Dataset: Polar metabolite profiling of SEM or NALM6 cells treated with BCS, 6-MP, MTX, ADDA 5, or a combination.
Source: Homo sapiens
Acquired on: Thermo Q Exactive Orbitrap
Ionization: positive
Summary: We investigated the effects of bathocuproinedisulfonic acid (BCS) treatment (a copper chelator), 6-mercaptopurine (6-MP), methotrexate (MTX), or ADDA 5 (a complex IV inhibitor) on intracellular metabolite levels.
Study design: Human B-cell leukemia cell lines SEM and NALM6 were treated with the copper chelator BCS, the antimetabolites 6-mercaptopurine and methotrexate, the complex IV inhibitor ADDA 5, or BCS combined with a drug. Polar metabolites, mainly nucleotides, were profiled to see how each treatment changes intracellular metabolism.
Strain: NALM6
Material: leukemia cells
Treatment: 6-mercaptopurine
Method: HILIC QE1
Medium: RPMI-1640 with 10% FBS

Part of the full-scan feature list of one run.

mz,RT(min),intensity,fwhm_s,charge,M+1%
421.334,5.86,6.8e4,13,-,-
723.511,5.86,6.8e4,18,-,-
663.452,5.89,1.1e5,35,-,-
166.072,5.92,5.0e5,19,-,-
124.081,5.92,4.8e5,16,-,-
124.125,5.92,1.3e5,14,-,-
399.163,5.92,1.1e5,10,-,-
302.243,5.92,7.7e4,19,-,-
485.219,5.92,7.5e4,16,-,-
121.081,5.94,2.7e5,30,-,-
242.124,5.94,2.2e5,19,-,-
116.065,5.94,2.1e5,11,-,-
157.097,5.94,1.8e5,24,-,-
117.067,5.94,1.8e5,10,-,-
158.092,5.94,1.3e5,24,-,-
231.108,5.94,1.1e5,14,-,-
167.048,5.94,9.6e4,16,-,-
368.164,5.94,7.9e4,11,-,-
116.104,5.94,7.7e4,11,-,-
518.256,5.97,7.8e5,47,1,37
440.942,5.97,3.8e5,70,-,-
75.075,5.97,3.4e5,26,-,-
428.384,5.97,2.2e5,61,-,-
410.373,5.97,1.9e5,66,-,-
503.230,5.97,1.8e5,22,-,-
288.118,5.97,1.8e5,27,-,-
241.117,5.97,1.4e5,18,-,-
268.129,5.97,1.3e5,10,-,-
224.039,5.97,1.3e5,11,-,-
306.129,5.97,1.3e5,11,-,-
140.002,5.97,1.2e5,29,-,-
199.144,5.97,1.0e5,29,-,-
433.330,5.97,9.3e4,14,-,-
117.077,5.97,6.7e4,11,-,-
197.000,6.00,7.7e5,16,-,-
165.051,6.00,6.6e5,27,-,-
721.506,6.00,6.1e5,55,1,53
181.028,6.00,5.9e5,26,-,-
295.053,6.00,5.5e5,48,-,-
435.219,6.00,4.9e5,74,-,-
